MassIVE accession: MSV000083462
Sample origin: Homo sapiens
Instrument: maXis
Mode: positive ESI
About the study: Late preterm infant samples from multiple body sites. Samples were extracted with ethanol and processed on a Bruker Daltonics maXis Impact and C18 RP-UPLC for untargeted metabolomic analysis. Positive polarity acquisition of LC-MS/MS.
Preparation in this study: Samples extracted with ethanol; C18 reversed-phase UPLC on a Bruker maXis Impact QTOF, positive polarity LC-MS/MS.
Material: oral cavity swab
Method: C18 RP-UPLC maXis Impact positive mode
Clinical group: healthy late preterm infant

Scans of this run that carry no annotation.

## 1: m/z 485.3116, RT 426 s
(89.0649, 9.2)
(105.0391, 8.6)
(121.0701, 13.0)
(133.0924, 14.4)
(149.0670, 12.0)
(247.2159, 8.7)
(482.3022, 34.9)
(482.8048, 28.3)
(483.3113, 11.3)
(485.3119, 100.0)

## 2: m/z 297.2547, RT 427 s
(81.0737, 21.8)
(93.0743, 17.4)
(95.0899, 30.8)
(109.1069, 18.4)
(121.1067, 12.5)
(135.1235, 16.1)
(153.1343, 39.9)
(169.1662, 38.9)
(183.1460, 100.0)
(251.2477, 19.4)

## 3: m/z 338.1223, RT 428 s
(105.0396, 80.2)
(150.9920, 34.7)
(163.0820, 39.8)
(215.0285, 41.6)
(255.1087, 16.7)
(273.1120, 32.6)
(338.1216, 100.0)

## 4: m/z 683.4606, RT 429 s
(89.0633, 1.5)
(133.0912, 3.6)
(337.1184, 6.7)
(338.1223, 6.1)
(339.1271, 1.8)
(341.2764, 1.6)
(365.1515, 13.1)
(366.1548, 15.9)
(367.1584, 3.2)
(683.4608, 100.0)

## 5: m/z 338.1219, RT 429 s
(105.0368, 17.7)
(163.0827, 30.1)
(197.0205, 42.8)
(212.9961, 19.6)
(215.0315, 42.0)
(251.0916, 17.6)
(338.1215, 100.0)

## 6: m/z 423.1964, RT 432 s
(105.0392, 6.8)
(153.0019, 3.8)
(181.0001, 4.8)
(301.1545, 46.9)
(302.1559, 7.1)
(353.2167, 4.0)
(371.2247, 10.1)
(420.3004, 42.7)
(421.3022, 13.1)
(423.1975, 100.0)

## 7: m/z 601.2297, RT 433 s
(133.0912, 3.1)
(233.0891, 22.9)
(234.0935, 2.5)
(261.1197, 2.3)
(365.1522, 4.9)
(381.1099, 26.9)
(382.1140, 4.9)
(479.1870, 9.8)
(480.1908, 2.7)
(601.2292, 100.0)

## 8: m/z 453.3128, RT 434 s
(89.0647, 12.5)
(133.0909, 12.6)
(149.0684, 9.9)
(241.2264, 9.4)
(251.0886, 9.4)
(277.1080, 9.2)
(450.3047, 65.9)
(450.8047, 49.8)
(451.3077, 13.7)
(453.3135, 100.0)

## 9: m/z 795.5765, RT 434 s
(89.0647, 0.7)
(133.0922, 1.6)
(177.1194, 0.8)
(792.6318, 0.9)
(793.5605, 1.6)
(795.5768, 100.0)

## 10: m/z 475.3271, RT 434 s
(89.0637, 8.5)
(133.0916, 9.3)
(177.1200, 4.3)
(233.0844, 2.9)
(251.0913, 2.9)
(449.1846, 4.6)
(472.3185, 37.2)
(472.8203, 21.0)
(473.3649, 49.3)
(475.3268, 100.0)

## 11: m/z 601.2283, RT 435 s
(89.0638, 2.4)
(133.0914, 3.8)
(233.0882, 21.1)
(261.1196, 2.3)
(365.1499, 4.4)
(381.1110, 22.4)
(382.1138, 4.7)
(479.1869, 16.9)
(480.1914, 4.6)
(601.2282, 100.0)

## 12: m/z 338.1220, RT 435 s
(105.0379, 51.0)
(163.0317, 37.8)
(207.0640, 76.0)
(215.0329, 35.5)
(233.0786, 56.5)
(251.0915, 88.5)
(277.1058, 78.8)
(318.2180, 51.3)
(321.1383, 36.6)
(338.1220, 100.0)

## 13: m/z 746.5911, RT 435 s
(85.1060, 11.0)
(89.0637, 49.7)
(133.0918, 100.0)
(177.1195, 64.4)
(221.1473, 14.2)
(271.2759, 11.2)
(315.3027, 10.5)
(729.5657, 32.2)
(730.5704, 12.7)
(746.5930, 69.3)

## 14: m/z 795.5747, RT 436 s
(133.0916, 1.4)
(177.1171, 0.5)
(792.6196, 0.6)
(793.5518, 0.8)
(795.5756, 100.0)

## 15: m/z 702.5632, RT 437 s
(85.1040, 10.4)
(89.0638, 44.6)
(133.0915, 100.0)
(134.0952, 9.7)
(177.1196, 49.5)
(221.1482, 15.2)
(365.1492, 12.0)
(685.5353, 23.6)
(686.5411, 10.2)
(702.5657, 45.0)

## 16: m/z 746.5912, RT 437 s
(85.1062, 12.1)
(89.0640, 45.4)
(133.0914, 100.0)
(134.0954, 10.2)
(177.1190, 50.2)
(221.1468, 19.2)
(315.3030, 13.9)
(729.5638, 26.2)
(730.5721, 11.1)
(746.5916, 60.9)

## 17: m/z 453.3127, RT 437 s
(89.0647, 26.2)
(133.0920, 22.7)
(149.0666, 11.4)
(207.0632, 6.6)
(251.0898, 11.8)
(333.2004, 8.1)
(450.3020, 76.8)
(450.8039, 51.7)
(451.3062, 13.7)
(453.3112, 100.0)

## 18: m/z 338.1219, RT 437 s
(161.0729, 36.8)
(163.0353, 38.4)
(197.0197, 19.7)
(207.0627, 63.9)
(233.0779, 34.4)
(251.0895, 100.0)
(277.1058, 60.8)
(318.2176, 48.0)
(321.1353, 22.4)
(338.1223, 40.7)

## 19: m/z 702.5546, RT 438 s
(85.1048, 13.7)
(89.0630, 49.7)
(113.1353, 9.2)
(133.0899, 100.0)
(177.1170, 54.2)
(221.1440, 14.0)
(365.1459, 9.5)
(685.5277, 26.9)
(686.5321, 9.9)
(702.5551, 43.1)

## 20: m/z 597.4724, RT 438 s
(85.1046, 24.7)
(89.0631, 70.4)
(127.1516, 7.5)
(133.0901, 100.0)
(177.1181, 38.4)
(221.1450, 9.3)
(371.2333, 7.3)
(407.0706, 19.0)
(595.3904, 37.8)
(595.8795, 8.1)

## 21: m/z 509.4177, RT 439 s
(71.0876, 12.7)
(85.1043, 22.1)
(89.0628, 65.1)
(105.0371, 10.6)
(133.0898, 100.0)
(134.0926, 11.5)
(177.1168, 34.0)
(327.2146, 10.6)
(340.2286, 9.3)
(507.3439, 95.8)

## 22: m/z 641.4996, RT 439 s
(85.1039, 12.3)
(89.0624, 54.5)
(99.1196, 5.7)
(111.1201, 6.1)
(113.1352, 6.2)
(117.0938, 7.0)
(133.0895, 100.0)
(177.1171, 47.5)
(607.3663, 6.6)
(639.4230, 17.9)

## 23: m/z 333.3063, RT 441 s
(71.0853, 3.5)
(85.1035, 5.2)
(89.0618, 7.3)
(105.0355, 39.4)
(106.0380, 6.1)
(149.0620, 100.0)
(150.0662, 12.5)
(179.0032, 3.9)
(197.0155, 6.5)
(215.0264, 9.3)

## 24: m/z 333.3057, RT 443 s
(85.1027, 4.3)
(89.0612, 14.5)
(105.0358, 32.6)
(147.1192, 3.2)
(149.0633, 100.0)
(150.0660, 8.2)
(151.0986, 6.3)
(179.0078, 3.2)
(197.0170, 7.5)
(215.0258, 8.6)

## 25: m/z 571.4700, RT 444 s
(85.1033, 15.2)
(89.0615, 49.0)
(113.1350, 8.3)
(133.0885, 100.0)
(177.1152, 50.5)
(183.2149, 8.2)
(221.1416, 9.3)
(371.2334, 20.2)
(553.4406, 23.7)
(554.4435, 8.3)

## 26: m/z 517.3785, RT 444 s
(133.0877, 3.8)
(177.1153, 1.6)
(227.1297, 0.8)
(251.0829, 1.0)
(289.1678, 0.8)
(333.2024, 0.9)
(362.2409, 1.5)
(449.1670, 0.8)
(515.3729, 1.5)
(517.3792, 100.0)

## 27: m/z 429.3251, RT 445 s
(89.0613, 1.7)
(133.0881, 1.4)
(207.0561, 1.5)
(215.0266, 0.8)
(233.0722, 1.0)
(251.0824, 1.7)
(274.1832, 1.1)
(277.1017, 1.5)
(406.2680, 1.7)
(429.3255, 100.0)

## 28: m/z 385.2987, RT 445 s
(161.0685, 2.2)
(189.0471, 1.6)
(207.0582, 4.1)
(230.1566, 1.6)
(233.0732, 3.0)
(251.0825, 5.6)
(277.1010, 3.2)
(321.1275, 2.3)
(362.2353, 3.3)
(385.2985, 100.0)

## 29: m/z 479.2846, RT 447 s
(89.0621, 9.2)
(133.0885, 11.2)
(137.0023, 45.1)
(191.0136, 14.9)
(200.9983, 10.2)
(219.0089, 100.0)
(220.0122, 10.1)
(237.0210, 9.7)
(275.0724, 7.2)
(293.0834, 9.5)

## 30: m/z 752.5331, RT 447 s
(751.5295, 100.0)
(752.5335, 38.7)

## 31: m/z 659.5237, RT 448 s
(85.1028, 10.3)
(89.0621, 50.1)
(133.0886, 100.0)
(177.1152, 50.1)
(183.2143, 19.7)
(221.1420, 12.4)
(355.2862, 14.2)
(459.2874, 10.2)
(641.4940, 26.1)
(659.5240, 13.1)

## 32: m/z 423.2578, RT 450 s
(134.9867, 10.4)
(152.9978, 46.2)
(162.9822, 34.1)
(180.9931, 100.0)
(181.9965, 4.4)
(199.0039, 16.7)
(237.0568, 4.4)

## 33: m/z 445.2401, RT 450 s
(179.0714, 9.7)
(259.0395, 8.4)
(315.1026, 10.8)
(333.1134, 7.0)
(389.1771, 14.9)
(443.3420, 100.0)
(445.2406, 32.7)

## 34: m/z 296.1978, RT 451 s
(161.0698, 33.2)
(163.0295, 22.5)
(181.0409, 25.9)
(183.0824, 21.9)
(205.0930, 21.2)
(207.0574, 62.9)
(233.0746, 27.7)
(251.0837, 59.6)
(277.1001, 33.7)
(296.1971, 100.0)

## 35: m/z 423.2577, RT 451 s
(134.9867, 11.6)
(152.9977, 50.9)
(162.9823, 36.5)
(180.9930, 100.0)
(181.9968, 4.6)
(199.0039, 17.0)
(237.0568, 4.1)

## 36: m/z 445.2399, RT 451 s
(179.0712, 4.1)
(259.0392, 3.8)
(315.1027, 4.7)
(389.1770, 6.2)
(443.3419, 100.0)
(445.2399, 13.4)

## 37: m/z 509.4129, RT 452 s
(85.1026, 20.3)
(89.0621, 77.2)
(133.0887, 100.0)
(177.1153, 37.4)
(296.1987, 63.1)
(296.6989, 16.6)
(327.2040, 11.8)
(441.1651, 19.2)
(475.2836, 11.5)
(507.3146, 13.8)

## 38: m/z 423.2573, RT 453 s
(89.0617, 5.2)
(133.0889, 3.6)
(134.9868, 10.1)
(152.9975, 51.8)
(162.9822, 38.7)
(180.9929, 100.0)
(181.9965, 5.4)
(199.0036, 18.3)
(237.0559, 4.1)

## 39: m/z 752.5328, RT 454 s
(751.3045, 0.5)
(751.5291, 100.0)
(752.5323, 37.3)

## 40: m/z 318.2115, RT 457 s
(105.0355, 34.4)
(149.0621, 89.4)
(150.0654, 50.4)
(161.0669, 27.7)
(183.0798, 22.1)
(207.0576, 36.1)
(233.0736, 26.9)
(251.0853, 31.1)
(277.0990, 37.4)
(318.2104, 100.0)

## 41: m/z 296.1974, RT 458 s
(161.0679, 52.6)
(163.0311, 43.6)
(183.0813, 59.8)
(189.0467, 30.1)
(205.0949, 42.4)
(207.0565, 79.8)
(233.0738, 40.8)
(251.0848, 71.5)
(277.1011, 42.0)
(296.1981, 100.0)

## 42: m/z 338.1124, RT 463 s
(105.0370, 19.9)
(161.0693, 13.8)
(207.0554, 19.6)
(215.0266, 20.0)
(251.0840, 12.2)
(277.0773, 11.8)
(277.1004, 15.9)
(338.1148, 100.0)

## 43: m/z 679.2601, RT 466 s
(337.1093, 49.2)
(338.1129, 9.7)
(365.1406, 100.0)
(366.1433, 20.0)
(677.4891, 50.5)

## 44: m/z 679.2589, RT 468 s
(337.1088, 47.0)
(338.1133, 7.0)
(365.1407, 94.2)
(366.1435, 19.8)
(367.1484, 3.1)
(677.4893, 100.0)

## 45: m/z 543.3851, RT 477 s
(89.0627, 7.7)
(117.0921, 14.5)
(133.0877, 13.9)
(175.1343, 11.3)
(177.1132, 8.2)
(233.0821, 16.8)
(337.1078, 100.0)
(338.1120, 13.4)
(447.2963, 17.1)
(505.3369, 14.2)

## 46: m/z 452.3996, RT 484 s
(89.0598, 50.7)
(133.0882, 38.6)
(149.0605, 32.2)
(239.1522, 55.7)
(419.3348, 19.4)
(437.3445, 100.0)
(449.3083, 59.0)
(450.3153, 32.9)

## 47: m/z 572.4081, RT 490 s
(117.0924, 10.8)
(175.1349, 9.8)
(261.1113, 50.6)
(337.1081, 100.0)
(338.1121, 7.7)
(365.0930, 4.3)
(365.1426, 34.6)
(366.1447, 6.4)
(429.2841, 4.3)
(563.3898, 5.3)

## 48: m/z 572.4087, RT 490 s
(117.0927, 21.3)
(175.1355, 9.7)
(261.1111, 46.4)
(337.1078, 100.0)
(338.1118, 9.7)
(365.1376, 41.4)
(366.1417, 6.1)
(371.2444, 6.8)
(389.2541, 9.7)
(447.2927, 8.7)

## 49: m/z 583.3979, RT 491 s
(117.0904, 2.8)
(133.0887, 2.2)
(175.1362, 1.6)
(267.1566, 2.2)
(337.1089, 2.2)
(389.2627, 2.1)
(505.3418, 2.0)
(580.3917, 3.1)
(580.8889, 2.1)
(583.3995, 100.0)

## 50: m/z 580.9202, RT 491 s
(117.0913, 100.0)
(175.1351, 43.3)
(186.1273, 24.4)
(255.1637, 22.1)
(267.1577, 75.6)
(337.1048, 60.9)
(389.2543, 40.2)
(399.0828, 25.8)
(505.3368, 32.6)
(564.3865, 30.9)

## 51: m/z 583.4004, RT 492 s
(117.0927, 1.7)
(175.1410, 2.7)
(255.1598, 1.3)
(267.0507, 1.4)
(267.1616, 4.8)
(337.1128, 2.7)
(563.3796, 2.1)
(580.4089, 2.0)
(581.3851, 1.8)
(583.3998, 100.0)

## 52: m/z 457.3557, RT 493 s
(105.0357, 6.8)
(149.0640, 19.4)
(215.0236, 5.9)
(437.3482, 10.3)
(441.3438, 5.6)
(455.3559, 11.1)
(457.3545, 100.0)

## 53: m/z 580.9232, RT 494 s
(162.9818, 8.0)
(180.9918, 51.1)
(199.0017, 8.6)
(235.0034, 34.1)
(237.0547, 8.2)
(244.9862, 20.7)
(262.9977, 100.0)
(264.0016, 7.6)
(319.0613, 13.0)
(449.1977, 10.0)

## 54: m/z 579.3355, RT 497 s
(180.9923, 45.8)
(199.0033, 9.4)
(219.0076, 8.4)
(235.0023, 35.1)
(237.0543, 9.1)
(244.9871, 18.5)
(262.9980, 100.0)
(264.0023, 9.8)
(319.0614, 14.5)
(449.1978, 8.2)

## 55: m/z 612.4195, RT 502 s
(117.0915, 5.0)
(175.1376, 3.0)
(180.9915, 4.1)
(283.2673, 1.9)
(315.1002, 3.1)
(337.1080, 3.1)
(365.1300, 2.3)
(447.2954, 2.4)
(609.3456, 3.2)
(612.4225, 100.0)

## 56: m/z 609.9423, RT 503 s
(117.0925, 55.6)
(175.1352, 55.6)
(180.9941, 28.0)
(233.1769, 30.9)
(267.1625, 27.3)
(283.2685, 45.3)
(337.1047, 100.0)
(365.1398, 44.7)
(447.2925, 24.8)

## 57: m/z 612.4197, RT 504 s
(117.0921, 4.0)
(175.1360, 2.2)
(180.9934, 2.2)
(313.2035, 1.9)
(331.2097, 1.7)
(337.1084, 2.3)
(389.2580, 2.2)
(609.3418, 3.0)
(609.4125, 3.6)
(612.4194, 100.0)

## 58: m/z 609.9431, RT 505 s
(117.0929, 100.0)
(175.1338, 74.6)
(233.1775, 40.4)
(267.1567, 43.2)
(331.2176, 38.7)
(337.1060, 67.6)
(365.1384, 36.2)
(389.2536, 90.2)
(447.2846, 37.3)
(607.4182, 46.7)

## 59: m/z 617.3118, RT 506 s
(259.0347, 16.5)
(269.1389, 19.9)
(315.0977, 30.0)
(475.9991, 17.3)
(477.9921, 26.9)
(540.0072, 77.7)
(558.0180, 17.6)
(613.9213, 21.4)
(614.4332, 18.1)
(617.3121, 100.0)

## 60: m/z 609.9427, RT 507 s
(115.0760, 34.4)
(117.0924, 69.8)
(175.1349, 26.5)
(267.1571, 32.3)
(337.1088, 44.7)
(389.2544, 100.0)
(447.2906, 41.0)
(505.3404, 35.2)
(606.4006, 33.1)
(606.9008, 31.2)

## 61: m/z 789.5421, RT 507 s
(184.0738, 7.2)
(309.2841, 4.4)
(310.2899, 5.1)
(311.2915, 2.0)
(337.1071, 12.9)
(365.1356, 3.5)
(445.2344, 2.0)
(605.5589, 3.0)
(789.5408, 100.0)

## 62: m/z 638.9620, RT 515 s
(117.0918, 34.6)
(175.1372, 61.8)
(233.0866, 17.5)
(233.1768, 21.7)
(313.2026, 20.2)
(325.2045, 61.0)
(326.2081, 17.7)
(337.1066, 100.0)
(365.1395, 46.3)
(447.2978, 33.1)

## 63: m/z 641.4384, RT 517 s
(115.0731, 1.7)
(117.0923, 4.4)
(175.1350, 2.9)
(325.2012, 4.9)
(337.1086, 5.4)
(338.1109, 1.7)
(389.2538, 2.6)
(563.3769, 2.0)
(638.9308, 1.7)
(641.4402, 100.0)

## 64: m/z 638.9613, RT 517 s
(117.0911, 47.6)
(175.1343, 82.9)
(233.1806, 28.3)
(325.2016, 100.0)
(331.2116, 24.5)
(337.1077, 79.9)
(447.3010, 32.3)
(448.3043, 25.3)
(505.3393, 31.5)
(621.4113, 24.7)

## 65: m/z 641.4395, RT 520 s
(117.0926, 3.0)
(175.1343, 2.8)
(313.2014, 1.5)
(325.1998, 4.0)
(326.2025, 1.5)
(337.1046, 3.0)
(389.2564, 3.7)
(447.2970, 1.9)
(563.3815, 2.2)
(641.4406, 100.0)

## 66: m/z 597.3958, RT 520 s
(87.0447, 5.8)
(337.1094, 11.1)
(574.3848, 10.1)
(574.8931, 8.4)
(597.3939, 100.0)

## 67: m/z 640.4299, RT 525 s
(115.0764, 7.1)
(133.0866, 3.3)
(325.2027, 7.1)
(337.1055, 9.1)
(338.1096, 3.8)
(365.1382, 5.9)
(387.2424, 2.8)
(389.2516, 3.1)
(563.3843, 3.0)
(640.4328, 100.0)

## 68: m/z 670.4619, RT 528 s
(117.0917, 2.7)
(157.1052, 1.9)
(175.1331, 3.0)
(186.1250, 2.8)
(331.2080, 2.1)
(337.1093, 2.9)
(365.1406, 2.9)
(447.2913, 2.4)
(667.4550, 1.7)
(670.4626, 100.0)

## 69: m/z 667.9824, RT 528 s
(117.0923, 95.4)
(157.1263, 32.4)
(175.1348, 100.0)
(233.1759, 26.2)
(337.1077, 75.0)
(351.1173, 39.5)
(365.1442, 64.5)
(389.2498, 61.7)
(447.2921, 60.8)
(563.3781, 40.1)

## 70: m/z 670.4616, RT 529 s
(117.0917, 4.0)
(175.1338, 2.8)
(186.1266, 2.0)
(313.1996, 1.6)
(337.1076, 1.7)
(389.2576, 1.7)
(447.2951, 4.1)
(505.3401, 2.6)
(563.3791, 3.1)
(670.4630, 100.0)

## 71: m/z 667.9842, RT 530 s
(117.0930, 100.0)
(157.1072, 21.0)
(175.1336, 42.9)
(186.1266, 38.8)
(233.1750, 23.8)
(337.1078, 36.7)
(389.2552, 26.2)
(447.2949, 46.3)
(564.3804, 24.7)
(621.4266, 32.6)

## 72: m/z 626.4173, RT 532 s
(87.0451, 3.9)
(478.9951, 5.5)
(541.0096, 6.2)
(559.0246, 3.6)
(603.4170, 4.3)
(622.0320, 3.3)
(623.0369, 100.0)
(624.0372, 29.7)
(626.4184, 71.5)

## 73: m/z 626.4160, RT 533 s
(337.1100, 6.1)
(478.9885, 3.3)
(541.0145, 6.3)
(559.0297, 5.5)
(623.0357, 100.0)
(624.0409, 28.8)
(626.4183, 32.7)

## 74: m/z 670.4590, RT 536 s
(115.0770, 4.9)
(325.2035, 4.3)
(331.2163, 3.1)
(337.1014, 7.3)
(338.1105, 4.0)
(365.1354, 4.9)
(389.2531, 4.0)
(447.2945, 3.5)
(563.3817, 3.8)
(670.4594, 100.0)

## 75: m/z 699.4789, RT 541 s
(117.0918, 5.3)
(175.1331, 2.5)
(233.1747, 2.3)
(337.1057, 4.1)
(389.2569, 3.8)
(447.2943, 4.4)
(505.3350, 3.4)
(563.3792, 3.3)
(679.4623, 3.0)
(699.4788, 100.0)

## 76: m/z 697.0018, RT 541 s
(117.0916, 100.0)
(175.1307, 46.4)
(186.1230, 34.4)
(233.1727, 37.9)
(337.1036, 52.0)
(389.2560, 49.6)
(447.2931, 44.8)
(505.3325, 40.9)
(563.3738, 43.3)
(621.4223, 46.1)

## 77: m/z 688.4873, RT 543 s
(117.0915, 100.0)
(157.1229, 29.9)
(175.1339, 64.6)
(233.1749, 37.7)
(389.2536, 57.5)
(447.2951, 58.2)
(505.3365, 49.3)
(563.3762, 46.6)
(621.4180, 36.4)
(679.4601, 36.6)

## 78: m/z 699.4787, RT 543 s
(117.0915, 5.0)
(175.1350, 3.2)
(186.1240, 1.9)
(233.1728, 1.9)
(389.2519, 3.6)
(447.2923, 3.3)
(505.3346, 3.8)
(563.3806, 2.8)
(621.4199, 1.8)
(699.4794, 100.0)

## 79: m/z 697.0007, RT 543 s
(117.0914, 72.3)
(175.1337, 100.0)
(186.1243, 46.5)
(233.1748, 53.8)
(389.2531, 49.0)
(447.2939, 92.0)
(505.3329, 86.6)
(563.3745, 76.1)
(621.4186, 49.1)
(679.4547, 40.9)

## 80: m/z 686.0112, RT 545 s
(115.0768, 27.2)
(117.0912, 100.0)
(175.1334, 50.6)
(233.1758, 37.1)
(389.2513, 57.8)
(447.2926, 56.2)
(505.3349, 42.4)
(563.3746, 49.9)
(621.4216, 32.8)
(679.4583, 20.9)

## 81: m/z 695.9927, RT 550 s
(115.0770, 100.0)
(117.0915, 34.3)
(185.1185, 23.1)
(233.1761, 22.1)
(337.1071, 41.6)
(365.1360, 26.5)
(447.2939, 49.1)
(563.3756, 34.3)
(621.4178, 36.3)
(679.4622, 29.4)

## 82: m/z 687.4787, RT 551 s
(115.0765, 11.2)
(117.0911, 4.9)
(175.1341, 4.4)
(337.1044, 6.8)
(387.2324, 3.8)
(505.3304, 3.9)
(684.4549, 100.0)
(684.9572, 82.2)
(685.4588, 38.5)
(685.9623, 13.5)

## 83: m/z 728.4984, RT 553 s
(117.0917, 5.9)
(175.1338, 4.1)
(337.1072, 3.5)
(447.2921, 7.5)
(679.4578, 3.7)
(725.4946, 19.7)
(725.8347, 22.9)
(726.1664, 18.3)
(726.5007, 6.1)
(728.5002, 100.0)

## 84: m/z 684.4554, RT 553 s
(87.0442, 8.2)
(175.1357, 2.7)
(337.1055, 6.1)
(338.1104, 7.3)
(365.1383, 9.5)
(366.1394, 10.7)
(367.1430, 9.0)
(661.4512, 6.4)
(679.4622, 3.4)
(684.4551, 100.0)

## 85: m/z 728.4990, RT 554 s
(117.0917, 4.5)
(389.2529, 4.1)
(447.2928, 3.3)
(505.3368, 4.7)
(563.3763, 2.7)
(725.4993, 11.5)
(725.8335, 15.3)
(726.1696, 13.0)
(726.5020, 5.6)
(728.4991, 100.0)

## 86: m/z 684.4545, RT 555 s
(87.0454, 3.7)
(117.0910, 4.4)
(157.1237, 2.8)
(337.1054, 6.3)
(338.1079, 7.0)
(365.1370, 9.2)
(366.1405, 12.3)
(367.1426, 11.0)
(447.2911, 3.5)
(684.4553, 100.0)

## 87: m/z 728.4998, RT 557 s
(117.0921, 3.4)
(337.1064, 7.0)
(389.2494, 4.2)
(447.2901, 4.4)
(563.3766, 3.6)
(725.4993, 11.7)
(725.8333, 13.8)
(726.1697, 8.6)
(726.5002, 5.4)
(728.4996, 100.0)

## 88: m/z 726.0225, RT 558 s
(117.0913, 88.7)
(175.1330, 72.5)
(233.1772, 45.8)
(337.1048, 96.3)
(389.2519, 88.0)
(447.2927, 100.0)
(505.3336, 68.4)
(563.3766, 68.4)
(621.4207, 61.3)
(679.4604, 54.0)

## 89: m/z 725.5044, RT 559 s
(115.0753, 16.7)
(117.0906, 27.2)
(175.1333, 18.7)
(389.2522, 17.5)
(447.2944, 26.4)
(505.3344, 22.7)
(563.3783, 15.2)
(621.4210, 20.3)
(679.4584, 16.0)
(725.4985, 100.0)

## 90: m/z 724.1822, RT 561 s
(115.0759, 97.4)
(117.0910, 79.5)
(157.1222, 78.4)
(175.1342, 66.6)
(337.1094, 68.4)
(389.2513, 75.1)
(447.2915, 75.3)
(505.3371, 100.0)
(563.3784, 66.7)
(679.4595, 64.4)

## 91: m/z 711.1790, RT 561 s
(108.0873, 39.1)
(115.0748, 39.5)
(117.0916, 52.2)
(137.1074, 21.4)
(157.1218, 28.7)
(175.1324, 40.0)
(233.1756, 34.6)
(337.1054, 27.5)
(365.1360, 100.0)
(366.1410, 67.5)

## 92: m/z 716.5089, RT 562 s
(115.0762, 20.2)
(117.0921, 18.8)
(175.1338, 11.9)
(389.2531, 13.4)
(447.2956, 11.5)
(505.3341, 13.4)
(713.4758, 100.0)
(713.9783, 89.3)
(714.4785, 46.9)
(714.9815, 14.9)

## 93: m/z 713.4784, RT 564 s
(87.0450, 7.4)
(108.0858, 11.1)
(115.0757, 7.9)
(117.0917, 13.2)
(157.1232, 7.8)
(175.1330, 12.4)
(233.1743, 7.6)
(447.2950, 8.5)
(563.3771, 9.0)
(713.4770, 100.0)

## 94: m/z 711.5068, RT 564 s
(87.0445, 65.9)
(108.0853, 45.4)
(115.0755, 40.5)
(117.0920, 90.9)
(157.1235, 52.7)
(175.1332, 72.7)
(233.1766, 46.3)
(337.1048, 43.3)
(365.1384, 87.8)
(366.1391, 100.0)

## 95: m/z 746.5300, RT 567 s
(115.0760, 36.5)
(117.0918, 93.7)
(175.1338, 100.0)
(389.2518, 75.7)
(447.2916, 88.8)
(505.3358, 65.3)
(563.3771, 53.3)
(621.4205, 59.0)
(679.4633, 48.9)
(737.5031, 39.4)

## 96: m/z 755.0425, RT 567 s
(117.0914, 87.9)
(175.1332, 65.3)
(184.0732, 100.0)
(186.1250, 66.4)
(389.2513, 83.0)
(447.2950, 84.1)
(505.3333, 85.3)
(563.3773, 65.2)
(621.4190, 56.8)
(679.4601, 53.4)

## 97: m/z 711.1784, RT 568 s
(108.0871, 57.1)
(115.0766, 32.1)
(117.0919, 58.4)
(137.1072, 27.4)
(157.1232, 34.8)
(175.1336, 55.7)
(233.1749, 42.8)
(337.1030, 27.0)
(365.1378, 100.0)
(366.1393, 98.9)

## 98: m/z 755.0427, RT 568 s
(117.0907, 70.3)
(175.1330, 67.2)
(184.0744, 100.0)
(186.1251, 49.3)
(389.2508, 83.9)
(447.2930, 97.7)
(505.3344, 76.9)
(563.3773, 56.3)
(621.4174, 74.2)
(679.4608, 57.0)

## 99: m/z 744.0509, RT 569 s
(115.0755, 57.9)
(117.0913, 95.2)
(175.1338, 75.1)
(233.1745, 46.2)
(389.2522, 100.0)
(447.2909, 79.5)
(505.3335, 68.9)
(563.3770, 51.7)
(621.4172, 61.3)
(679.4619, 54.0)

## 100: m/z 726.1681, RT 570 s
(117.0913, 8.4)
(380.2485, 9.4)
(409.2689, 9.7)
(438.2899, 9.6)
(447.2907, 9.2)
(467.3095, 11.8)
(496.3319, 8.2)
(505.3388, 7.7)
(679.4636, 10.7)
(726.1676, 100.0)

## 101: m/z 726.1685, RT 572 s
(117.0914, 11.4)
(409.2686, 8.9)
(438.2903, 11.1)
(447.2937, 12.9)
(467.3087, 11.4)
(496.3287, 11.0)
(505.3369, 8.0)
(621.4182, 8.7)
(679.4586, 8.1)
(726.1681, 100.0)

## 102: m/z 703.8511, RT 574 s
(87.0449, 7.8)
(99.0816, 11.0)
(115.0762, 6.5)
(117.0915, 27.1)
(157.1235, 7.4)
(175.1322, 24.0)
(233.1754, 6.6)
(337.1069, 11.2)
(365.1349, 100.0)
(366.1389, 20.1)

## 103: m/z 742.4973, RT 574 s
(87.0453, 4.5)
(115.0760, 4.5)
(117.0921, 5.3)
(337.1051, 3.6)
(389.2516, 5.0)
(447.2893, 3.9)
(563.3827, 3.1)
(621.4180, 3.5)
(737.5034, 3.7)
(742.4958, 100.0)

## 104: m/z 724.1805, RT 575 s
(117.0919, 100.0)
(380.2472, 63.4)
(409.2685, 55.9)
(438.2884, 62.5)
(447.2937, 66.0)
(467.3088, 62.5)
(496.3311, 61.5)
(505.3363, 65.4)
(621.4157, 72.7)
(679.4620, 58.8)

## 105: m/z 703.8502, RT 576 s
(87.0454, 8.6)
(99.0805, 9.0)
(115.0756, 10.3)
(117.0915, 29.4)
(175.1328, 12.8)
(337.1049, 11.5)
(355.0711, 15.0)
(359.0304, 7.5)
(365.1348, 100.0)
(366.1405, 12.4)

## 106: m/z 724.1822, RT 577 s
(117.0920, 100.0)
(380.2487, 64.4)
(389.2512, 64.3)
(409.2682, 74.8)
(438.2881, 89.3)
(447.2928, 77.0)
(467.3095, 99.7)
(496.3321, 86.7)
(621.4175, 72.6)
(679.4598, 74.8)

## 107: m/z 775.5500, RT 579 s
(117.0914, 100.0)
(157.1229, 47.2)
(175.1333, 97.4)
(389.2507, 72.0)
(447.2924, 80.6)
(505.3362, 73.9)
(563.3793, 73.1)
(621.4178, 49.3)
(679.4616, 48.4)
(737.4984, 40.1)

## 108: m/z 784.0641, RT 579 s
(117.0914, 92.2)
(175.1337, 79.0)
(184.0738, 100.0)
(233.1749, 51.1)
(389.2538, 69.8)
(447.2932, 68.0)
(505.3363, 74.2)
(563.3773, 73.4)
(621.4181, 70.1)
(679.4601, 44.9)

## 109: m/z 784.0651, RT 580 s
(117.0913, 92.4)
(175.1344, 61.3)
(184.0737, 100.0)
(233.1750, 45.9)
(389.2516, 61.3)
(447.2930, 71.3)
(505.3343, 59.2)
(563.3766, 60.3)
(621.4205, 51.6)
(679.4595, 46.5)

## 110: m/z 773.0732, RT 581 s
(117.0918, 100.0)
(175.1332, 92.6)
(233.1746, 49.1)
(389.2518, 78.9)
(447.2923, 98.1)
(505.3339, 87.3)
(563.3782, 83.3)
(621.4178, 80.6)
(679.4592, 60.8)
(737.4987, 55.1)

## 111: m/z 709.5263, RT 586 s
(108.0865, 11.8)
(115.0758, 6.3)
(117.0920, 14.7)
(175.1322, 11.3)
(233.1757, 6.2)
(337.1063, 6.0)
(365.1367, 100.0)
(366.1394, 21.6)
(447.2960, 6.0)
(563.3774, 5.1)

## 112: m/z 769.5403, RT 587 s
(87.0428, 51.0)
(115.0752, 59.8)
(117.0909, 100.0)
(157.1238, 72.3)
(184.0738, 78.0)
(200.1208, 69.1)
(337.1036, 85.9)
(475.2845, 50.0)
(621.4256, 63.6)
(679.4600, 52.4)

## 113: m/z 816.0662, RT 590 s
(117.0919, 4.3)
(389.2527, 5.5)
(447.2944, 6.4)
(505.3359, 6.7)
(563.3779, 5.9)
(621.4176, 5.6)
(679.4595, 4.7)
(737.5047, 3.9)
(814.5551, 7.1)
(816.0641, 100.0)

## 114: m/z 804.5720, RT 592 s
(117.0921, 69.1)
(157.1232, 36.3)
(175.1338, 61.7)
(389.2527, 50.3)
(447.2925, 57.5)
(505.3353, 63.0)
(563.3771, 50.9)
(621.4186, 46.5)
(679.4620, 46.3)
(802.8892, 100.0)

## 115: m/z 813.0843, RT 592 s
(117.0914, 84.4)
(157.1225, 46.3)
(175.1337, 72.5)
(389.2526, 77.7)
(447.2930, 99.8)
(505.3357, 100.0)
(563.3773, 80.9)
(621.4196, 80.2)
(679.4594, 65.0)
(737.5029, 62.8)

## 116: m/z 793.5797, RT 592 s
(87.0452, 24.7)
(99.0807, 24.4)
(108.0866, 63.4)
(115.0762, 50.8)
(117.0912, 100.0)
(137.1074, 33.2)
(157.1227, 47.9)
(166.1286, 22.6)
(175.1336, 86.8)
(233.1739, 43.3)

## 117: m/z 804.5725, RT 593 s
(117.0913, 92.2)
(175.1341, 82.2)
(233.1753, 51.2)
(389.2511, 68.1)
(447.2928, 77.8)
(505.3340, 75.2)
(563.3759, 67.0)
(621.4188, 67.1)
(679.4627, 61.6)
(802.8892, 100.0)

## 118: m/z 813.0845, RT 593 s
(117.0911, 94.6)
(175.1336, 71.8)
(186.1245, 65.1)
(389.2528, 78.6)
(447.2933, 97.2)
(505.3367, 89.3)
(563.3781, 100.0)
(621.4178, 82.3)
(679.4598, 80.3)
(737.4992, 63.3)
